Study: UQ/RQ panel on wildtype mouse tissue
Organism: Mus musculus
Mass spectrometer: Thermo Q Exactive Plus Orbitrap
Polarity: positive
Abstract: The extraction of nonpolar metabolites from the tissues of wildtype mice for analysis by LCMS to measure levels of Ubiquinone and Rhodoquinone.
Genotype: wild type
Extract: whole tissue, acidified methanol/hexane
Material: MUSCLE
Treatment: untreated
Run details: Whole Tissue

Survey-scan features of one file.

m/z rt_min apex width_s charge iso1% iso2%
829.610 6.87 2.3e4 4 - - -
961.726 6.87 2.2e4 6 - - -
689.506 6.87 2.1e4 9 1 44 -
758.578 6.87 2.1e4 9 - - -
850.793 6.88 3.7e4 10 - - -
631.472 6.88 2.8e4 74 - - -
914.237 6.88 2.3e4 10 1 57 -
903.647 6.89 3.2e4 12 - - -
853.175 6.89 3.0e4 9 - - -
888.763 6.89 2.5e4 5 - - -
758.447 6.89 2.4e4 3 - - -
789.589 6.89 2.1e4 14 - - -
901.801 6.90 5.5e4 4 - - -
655.476 6.90 3.1e4 4 - - -
786.592 6.90 2.5e4 7 - - -
658.512 6.91 3.0e4 22 - - -
855.171 6.91 2.1e4 10 1 68 -
769.596 6.92 2.2e4 10 - - -
822.770 6.93 4.9e4 7 1 39 -
845.682 6.93 2.9e4 6 - - -
797.626 6.93 2.6e4 3 - - -
731.408 6.93 2.6e4 16 - - -
916.693 6.94 4.3e4 16 - - -
856.634 6.94 2.7e4 9 - - -
748.535 6.94 2.7e4 33 - - -
618.615 6.94 2.5e4 7 - - -
729.530 6.94 2.4e4 68 - - -
851.578 6.94 2.4e4 10 1 53 -
758.597 6.94 2.3e4 7 - - -
674.504 6.94 2.1e4 4 - - -
633.427 6.94 2.1e4 6 - - -
673.489 6.95 4.8e4 51 - - -
813.607 6.95 4.7e4 42 - - -
774.447 6.95 4.4e4 6 - - -
757.574 6.95 3.8e4 6 - - -
946.721 6.95 3.8e4 15 - - -
840.688 6.95 3.5e4 24 - - -
659.532 6.95 3.5e4 13 - - -
687.400 6.95 3.4e4 30 - - -
890.652 6.95 3.3e4 6 - - -
